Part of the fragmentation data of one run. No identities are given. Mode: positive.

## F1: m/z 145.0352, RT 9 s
peaks = [(56.9652, 4), (84.9598, 100), (85.9630, 2), (97.0077, 2), (102.9702, 23), (120.9808, 8), (121.9661, 10), (122.0192, 29)]

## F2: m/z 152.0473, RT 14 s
peaks = [(58.0656, 16), (59.0734, 31), (70.9421, 8), (86.9927, 4), (88.0042, 10), (97.0096, 4), (100.0244, 22), (101.0251, 9), (102.0220, 4), (105.0032, 12), (107.9597, 8), (110.0088, 4), (110.0711, 5), (111.0438, 5), (111.9681, 15), (118.0348, 5), (128.0192, 51), (129.0201, 16), (129.9790, 5), (130.0168, 12), (146.0300, 10), (152.0472, 100)]

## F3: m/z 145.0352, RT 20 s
peaks = [(56.9652, 3), (72.9373, 2), (84.9598, 100), (85.9633, 2), (97.0076, 3), (102.9702, 21), (113.9636, 6), (120.9808, 9), (121.9662, 8), (122.0192, 32), (128.9507, 4), (130.9818, 4), (131.9740, 2)]

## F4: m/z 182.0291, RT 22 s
peaks = [(56.9426, 3), (69.0338, 5), (72.9373, 11), (90.9476, 7), (97.9687, 2), (105.0334, 2), (111.9682, 3), (112.9665, 2), (113.9636, 100), (116.9661, 3), (130.9821, 5), (131.9742, 40), (141.9586, 19), (144.9975, 3), (156.9978, 2), (159.0131, 22), (159.9691, 22)]

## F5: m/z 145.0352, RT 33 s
peaks = [(56.9652, 3), (62.9295, 2), (84.9597, 100), (85.9631, 3), (97.0075, 5), (102.9702, 22), (120.9807, 9), (121.9661, 14), (122.0192, 58)]

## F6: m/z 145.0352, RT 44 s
peaks = [(56.9652, 4), (84.9598, 100), (85.9630, 2), (97.0075, 4), (102.9702, 22), (120.9808, 9), (121.9661, 13), (122.0192, 60)]

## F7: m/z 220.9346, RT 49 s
peaks = [(58.0655, 4), (64.0874, 3), (82.0610, 3), (84.9593, 4), (90.9766, 100), (92.8992, 4), (119.8808, 4), (131.0696, 6), (174.0913, 5), (196.9403, 6), (202.0867, 25), (203.0893, 6)]

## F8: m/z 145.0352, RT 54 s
peaks = [(56.9652, 4), (62.9294, 2), (84.9598, 100), (85.9631, 2), (97.0076, 4), (102.9703, 22), (120.9809, 8), (121.9662, 12), (122.0193, 59)]

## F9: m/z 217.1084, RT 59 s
peaks = [(84.9598, 3), (87.0440, 3), (128.9510, 3), (137.9650, 2), (155.0697, 3), (157.0265, 4), (176.9719, 5), (185.0820, 4), (193.9472, 5), (194.9433, 58), (194.9818, 3), (199.9962, 3), (212.9545, 3), (217.1085, 100)]

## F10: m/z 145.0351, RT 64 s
peaks = [(56.9652, 3), (62.9294, 2), (84.9597, 100), (85.9630, 3), (97.0076, 5), (102.9702, 22), (120.9807, 9), (121.9661, 13), (122.0191, 65)]

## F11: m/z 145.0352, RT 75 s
peaks = [(56.9652, 4), (62.9295, 2), (84.9598, 100), (85.9631, 3), (97.0076, 4), (102.9702, 22), (120.9808, 9), (121.9661, 13), (122.0192, 67)]

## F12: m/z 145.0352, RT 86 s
peaks = [(56.9652, 3), (84.9598, 100), (85.9632, 3), (97.0075, 5), (102.9702, 22), (120.9809, 9), (121.9662, 12), (122.0192, 70)]

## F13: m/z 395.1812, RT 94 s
peaks = [(111.0309, 5), (188.1075, 11), (206.9079, 5), (228.0654, 25), (228.1029, 7), (256.0962, 23), (256.1667, 6), (274.1068, 29), (318.0971, 100), (319.1009, 7), (332.1109, 12), (336.1072, 7), (350.1235, 90)]

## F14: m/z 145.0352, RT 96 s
peaks = [(56.9653, 3), (84.9598, 100), (85.9632, 2), (97.0076, 6), (102.9702, 21), (120.9809, 8), (121.9661, 13), (122.0192, 68)]

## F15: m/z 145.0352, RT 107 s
peaks = [(56.9652, 4), (62.9294, 2), (84.9598, 100), (85.9632, 2), (97.0076, 5), (102.9702, 22), (120.9808, 8), (121.9661, 14), (122.0192, 70)]

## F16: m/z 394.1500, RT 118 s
peaks = [(56.9890, 5), (176.1071, 14), (204.1018, 75), (278.0679, 7), (394.1502, 100)]

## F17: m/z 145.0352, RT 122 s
peaks = [(56.9652, 4), (62.9295, 4), (84.9598, 100), (85.9633, 2), (97.0076, 7), (102.9702, 20), (103.9555, 2), (120.9808, 8), (121.9662, 24), (122.0192, 93)]

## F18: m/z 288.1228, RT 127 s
peaks = [(61.9366, 2), (84.9596, 6), (90.9765, 50), (130.8252, 3), (176.7926, 4), (185.1279, 3), (208.8839, 4), (220.9344, 6), (226.8933, 5), (228.1022, 4), (237.9086, 21), (256.0966, 6), (264.8704, 4), (288.1227, 100)]

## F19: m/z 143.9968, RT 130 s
peaks = [(56.9652, 5), (70.0128, 4), (79.0180, 28), (84.9597, 100), (88.0231, 14), (97.0076, 3), (102.9702, 22), (120.0235, 6), (120.9808, 9), (121.9661, 9), (122.0192, 24)]

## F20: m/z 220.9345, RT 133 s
peaks = [(59.0115, 3), (90.9766, 100), (137.1307, 4), (161.0601, 4), (174.9851, 15), (186.0897, 5), (198.0006, 6), (198.0179, 4)]

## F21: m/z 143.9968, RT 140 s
peaks = [(56.9653, 6), (70.0128, 6), (79.0180, 37), (84.9598, 100), (88.0232, 19), (97.0076, 4), (102.9702, 20), (120.0236, 9), (120.9808, 9), (121.9661, 10), (122.0192, 25)]

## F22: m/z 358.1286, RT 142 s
peaks = [(89.0596, 2), (210.0910, 4), (211.0992, 100), (212.1027, 8), (285.0991, 8), (286.1064, 11), (314.1380, 36), (358.1298, 12)]

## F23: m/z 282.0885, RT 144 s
peaks = [(68.0497, 3), (92.0494, 15), (93.0525, 3), (108.0443, 30), (109.0477, 6), (110.0599, 3), (122.0712, 5), (124.0869, 64), (125.0905, 12), (156.0114, 2), (157.0149, 5), (158.0067, 45), (159.0103, 5), (176.0170, 2), (188.0284, 2), (204.0437, 6), (205.0468, 12), (206.0390, 100), (207.0425, 13), (213.1134, 7), (214.1169, 2), (282.0894, 22)]

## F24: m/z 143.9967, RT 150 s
peaks = [(56.9652, 8), (70.0128, 14), (79.0180, 79), (84.9598, 100), (88.0232, 43), (97.0075, 5), (97.0284, 2), (102.9702, 21), (120.0236, 10), (120.9808, 8), (121.9661, 13), (122.0192, 38)]

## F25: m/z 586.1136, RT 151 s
peaks = [(92.0495, 4), (108.0444, 8), (156.0113, 74), (271.0314, 100), (272.0334, 5), (314.9948, 17), (315.9976, 4)]

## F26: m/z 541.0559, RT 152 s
peaks = [(92.0494, 8), (108.0443, 17), (116.0277, 4), (156.0113, 100), (157.0148, 3), (271.0313, 63), (272.0338, 4)]

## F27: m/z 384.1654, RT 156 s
peaks = [(87.0428, 3), (90.0438, 3), (98.0601, 15), (126.9780, 3), (198.8064, 4), (201.2258, 4), (260.0915, 4), (334.1273, 6), (352.1396, 100), (353.1405, 4), (384.1658, 17)]

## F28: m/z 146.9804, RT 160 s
peaks = [(64.9276, 16), (69.0338, 16), (83.0491, 3), (84.9598, 10), (85.0286, 2), (88.9526, 11), (97.0078, 15), (105.9539, 6), (106.9634, 2), (118.0651, 3), (120.0234, 2), (122.0192, 10), (123.0231, 9), (123.9643, 100), (124.0149, 47), (130.0081, 2), (142.0255, 6)]

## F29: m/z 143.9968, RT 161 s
peaks = [(56.9652, 11), (70.0128, 16), (79.0180, 100), (84.9598, 80), (88.0232, 49), (97.0075, 3), (102.9702, 17), (120.0236, 7), (120.9808, 7), (121.9661, 13), (122.0192, 24)]

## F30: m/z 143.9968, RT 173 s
peaks = [(56.9652, 11), (70.0128, 17), (79.0180, 100), (84.9598, 94), (88.0232, 52), (97.0076, 4), (102.9702, 19), (120.0236, 9), (120.9808, 7), (121.9661, 16), (122.0192, 34)]

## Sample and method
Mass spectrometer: Q Exactive
Preparation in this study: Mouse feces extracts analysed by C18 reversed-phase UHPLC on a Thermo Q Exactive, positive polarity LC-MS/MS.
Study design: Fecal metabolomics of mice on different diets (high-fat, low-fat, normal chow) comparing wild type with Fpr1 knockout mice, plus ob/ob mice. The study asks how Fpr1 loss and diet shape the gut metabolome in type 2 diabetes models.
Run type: standard
Dataset: SEED - Fpr1
Repository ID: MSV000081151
